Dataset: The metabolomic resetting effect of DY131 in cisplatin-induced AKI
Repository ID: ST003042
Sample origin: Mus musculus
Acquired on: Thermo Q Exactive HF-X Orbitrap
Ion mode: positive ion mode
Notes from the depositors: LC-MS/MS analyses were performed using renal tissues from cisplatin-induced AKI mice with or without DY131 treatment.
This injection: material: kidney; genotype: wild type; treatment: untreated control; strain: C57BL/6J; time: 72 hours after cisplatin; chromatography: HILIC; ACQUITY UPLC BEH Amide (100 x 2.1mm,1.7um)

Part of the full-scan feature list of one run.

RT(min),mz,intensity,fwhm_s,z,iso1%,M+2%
5.16,260.1,1.6e6,4,-,-,-
5.23,203.1,8.7e5,3,-,-,-
5.24,102.1,9.9e6,6,1,4,-
5.24,162.1,2.8e6,8,1,6,-
5.24,119.1,1.0e6,5,-,-,-
5.26,120.1,7.5e7,8,1,5,-
5.26,176.2,4.3e5,4,-,-,-
5.27,246.0,4.4e5,7,-,-,-
5.29,126.0,2.5e8,4,1,2,4
5.29,167.0,2.5e7,4,1,3,4
5.29,251.0,1.7e7,4,1,3,8
5.29,137.1,9.9e6,4,1,12,-
5.29,143.0,5.3e6,4,-,-,-
5.29,501.1,3.4e6,4,1,12,18
5.29,626.1,2.6e6,4,1,21,24
5.29,108.0,1.8e6,4,-,-,-
5.29,376.1,1.8e6,4,-,-,-
5.29,876.1,1.0e6,4,1,38,-
5.29,276.1,9.9e5,4,-,-,-
5.29,751.1,8.9e5,4,1,33,-
5.29,518.1,5.8e5,4,-,-,-
5.29,125.6,4.7e5,4,-,-,-
5.32,187.0,4.7e5,5,-,-,-
5.32,160.1,4.0e5,4,-,-,-
5.33,226.1,8.0e5,4,-,-,-
5.33,262.2,7.3e5,3,-,-,-
5.35,395.0,8.3e5,5,1,23,-
5.36,414.0,3.9e5,10,1,15,17
5.38,148.1,1.2e6,5,-,-,-
5.38,212.1,4.3e5,6,-,-,-
5.39,118.1,1.8e7,5,-,-,-
5.39,203.1,2.1e6,6,-,-,-
5.39,229.2,1.4e6,5,1,10,7
5.39,271.2,6.7e5,6,1,12,-
5.39,244.1,6.4e5,6,1,8,-
5.42,205.1,1.6e6,3,-,-,-
5.42,141.1,1.4e6,7,-,-,-
5.42,166.1,4.6e5,5,-,-,-
5.44,182.1,7.6e6,5,1,9,-
5.44,165.1,1.2e6,8,-,-,-
